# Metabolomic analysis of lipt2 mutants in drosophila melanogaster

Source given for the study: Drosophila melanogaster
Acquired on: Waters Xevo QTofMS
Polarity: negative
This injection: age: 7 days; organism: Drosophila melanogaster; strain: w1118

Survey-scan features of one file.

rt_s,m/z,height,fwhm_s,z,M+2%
626,244.156,4.1e0,6,-,-
627,60.015,8.1e0,4,-,-
627,158.988,8.1e0,15,-,-
629,158.994,1.1e1,6,-,-
629,105.021,5.1e0,8,-,-
629,72.948,3.0e0,8,-,-
630,73.030,3.0e0,6,-,-
631,128.009,7.1e0,10,-,-
632,87.045,4.1e0,11,-,-
633,101.026,1.3e1,4,-,-
633,60.020,1.3e1,10,-,-
633,299.009,5.1e0,8,-,-
634,156.105,3.0e0,8,-,-
635,128.962,9.1e0,9,-,-
635,116.968,4.1e0,9,-,-
635,157.082,8.7e0,11,-,-
637,102.957,1.1e1,4,-,-
637,155.069,9.1e0,6,-,-
638,91.004,6.1e0,13,-,-
639,72.945,2.0e0,9,-,-
640,89.027,1.0e1,6,-,-
641,102.954,7.1e0,3,-,-
643,155.071,9.1e0,9,-,-
646,240.968,9.6e0,5,-,-
649,105.022,6.1e0,8,-,-
649,224.127,3.0e0,8,-,-
649,218.008,7.7e0,7,-,-
650,91.006,6.1e0,9,-,-
650,116.973,4.1e0,6,-,-
650,101.026,3.0e0,6,-,-
651,121.033,5.1e0,7,-,-
651,61.013,4.1e0,6,-,-
652,128.962,1.0e1,13,-,-
654,174.956,4.1e0,4,-,-
654,116.973,4.1e0,6,-,-
656,155.074,1.1e1,5,-,-
656,91.002,4.1e0,16,-,-
656,102.954,5.5e0,6,-,-
658,89.023,1.1e1,8,-,-
658,142.202,5.1e0,4,-,-
658,105.024,3.0e0,4,-,-
659,60.019,1.0e1,11,-,-
659,169.984,3.8e0,5,-,-
659,61.018,5.1e0,2,-,-
659,141.304,2.0e0,6,-,-
660,163.075,1.1e1,6,-,-
662,218.013,7.9e0,11,-,-
663,60.074,2.0e0,7,-,-
664,125.043,5.1e0,4,-,-
664,135.045,3.0e0,5,-,-
666,87.047,4.1e0,6,-,-
667,218.005,8.1e0,6,-,-
668,223.019,7.6e0,8,-,-
668,201.030,5.1e0,8,-,-
669,61.020,2.0e0,4,-,-
670,89.026,1.1e1,4,-,-
670,209.011,5.1e0,6,-,-
670,116.972,5.1e0,12,-,-
671,228.128,9.1e0,4,-,-
671,155.072,8.1e0,3,-,-
672,469.132,8.1e0,8,-,-
672,373.266,7.9e0,5,-,-
672,157.995,6.1e0,6,-,-
673,96.968,9.1e0,4,-,-
674,91.003,5.1e0,6,-,-
675,218.002,7.1e0,8,-,-
676,191.093,3.0e0,4,-,-
677,102.053,2.0e0,8,-,-
678,60.018,8.1e0,16,-,-
680,128.002,7.2e0,6,-,-
680,91.001,3.0e0,7,-,-
681,155.077,9.0e0,8,-,-
681,102.957,6.1e0,22,-,-
681,219.004,5.1e0,6,-,-
682,212.984,1.0e1,3,-,-
682,102.053,2.0e0,8,-,-
683,105.019,8.1e0,5,-,-
684,61.021,3.0e0,10,-,-
685,87.040,4.1e0,6,-,-
686,135.043,4.1e0,4,-,-
686,170.083,4.1e0,6,-,-
686,203.994,3.0e0,8,-,-
687,154.084,4.1e0,5,-,-
687,168.987,1.3e1,11,-,-
687,101.024,3.0e0,5,-,-
689,240.966,5.1e0,7,-,-
689,116.968,4.1e0,8,-,-
689,96.965,7.1e0,8,-,-
691,168.992,1.0e1,7,-,-
691,276.992,3.0e0,5,-,-
691,83.025,2.0e0,5,-,-
691,248.954,2.0e0,7,-,-
692,128.960,1.0e1,14,-,-
693,101.021,3.0e0,6,-,-
694,158.985,7.6e0,6,-,-
696,113.996,3.0e0,6,-,-
696,101.021,3.0e0,6,-,-
696,89.022,8.0e0,5,-,-
696,72.941,3.0e0,8,-,-
696,99.004,3.0e0,6,-,-
697,100.936,4.1e0,6,-,-
698,114.056,2.0e0,4,-,-
698,73.028,2.0e0,9,-,-
699,209.013,3.0e0,3,-,-
700,87.043,4.1e0,8,-,-
700,61.021,3.0e0,6,-,-
701,89.025,1.1e1,7,-,-
702,135.042,4.1e0,15,-,-
704,128.958,1.1e1,12,-,-
704,218.008,7.1e0,6,-,-
704,101.026,3.0e0,4,-,-
705,120.035,5.1e0,6,-,-
707,144.974,4.1e0,6,-,-
708,121.027,5.1e0,5,-,-
708,157.994,5.9e0,9,-,-
708,96.967,4.1e0,6,-,-
709,158.991,8.1e0,4,-,-
709,117.048,2.0e0,6,-,-
710,201.023,5.1e0,8,-,-
711,60.019,1.0e1,9,-,-
711,70.944,2.0e0,6,-,-
712,228.155,8.1e0,13,-,-
713,102.957,9.1e0,13,-,-
713,505.982,5.1e0,3,-,-
713,103.043,3.0e0,13,-,-
714,128.005,6.1e0,7,-,-
714,212.129,6.1e0,4,-,-
714,305.038,2.0e0,4,-,-
715,121.029,5.1e0,6,-,-
715,105.020,4.1e0,9,-,-
715,91.006,3.5e0,6,-,-
717,60.019,8.7e0,3,-,-
717,116.965,4.1e0,5,-,-
718,125.044,4.1e0,4,-,-
720,218.008,6.1e0,7,-,-
721,91.002,6.5e0,8,-,-
722,157.084,9.1e0,6,-,-
722,159.097,6.1e0,4,-,-
723,201.022,4.1e0,6,-,-
724,143.067,5.1e0,5,-,-
725,168.987,7.1e0,8,-,-
725,114.064,4.3e0,7,-,-
726,185.111,4.1e0,5,-,-
727,129.092,5.1e0,6,-,-
729,157.092,6.2e0,10,-,-
729,143.029,8.1e0,8,-,-
729,244.154,8.1e0,8,-,-
729,222.108,4.1e0,4,-,-
731,91.006,7.1e0,7,-,-
731,209.161,7.1e0,6,-,-
731,187.014,3.0e0,8,-,-
732,102.956,7.1e0,5,-,-
732,128.003,5.1e0,4,-,-
732,116.973,4.1e0,18,-,-
733,155.069,7.1e0,10,-,-
733,99.045,3.0e0,7,-,-
735,182.988,5.1e0,6,-,-
736,105.019,7.1e0,4,-,-
736,104.956,4.1e0,7,-,-
738,244.154,6.1e0,3,-,-
738,113.983,3.0e0,4,-,-
738,188.969,6.1e0,8,-,-
738,114.055,5.1e0,6,-,-
740,148.060,6.1e0,8,-,-
742,155.074,1.0e1,6,-,-
742,143.025,7.5e0,7,-,-
742,125.038,5.0e0,8,-,-
742,96.042,3.0e0,6,-,-
744,202.992,1.2e1,3,-,-
744,156.100,4.1e0,5,-,-
745,212.981,7.1e0,6,-,-
745,120.038,5.1e0,6,-,-
745,244.155,5.1e0,6,-,-
745,134.044,4.1e0,6,-,-
746,72.944,3.0e0,16,-,-
746,180.967,3.0e0,8,-,-
747,182.987,8.1e0,7,-,-
747,104.956,3.0e0,4,-,-
748,83.050,3.4e0,6,-,-
748,99.045,2.0e0,6,-,-
750,70.947,5.1e0,13,-,-
750,146.959,2.0e0,6,-,-
750,168.986,3.0e0,7,-,-
751,91.002,8.1e0,9,-,-
751,143.992,2.0e0,6,-,-
752,89.023,1.4e1,6,-,-
752,157.995,6.1e0,5,-,-
752,129.093,1.4e1,7,-,-
752,135.042,4.1e0,8,-,-
753,223.018,8.1e0,5,-,-
754,96.968,6.1e0,7,-,-
754,105.015,4.1e0,5,-,-
754,103.035,3.0e0,3,-,-
754,72.944,3.0e0,16,-,-
754,242.143,1.4e1,6,-,-
755,182.983,7.1e0,8,-,-
755,70.947,5.1e0,13,-,-
755,207.149,3.0e0,6,-,-
756,127.999,6.5e0,6,-,-
756,201.027,6.1e0,5,-,-
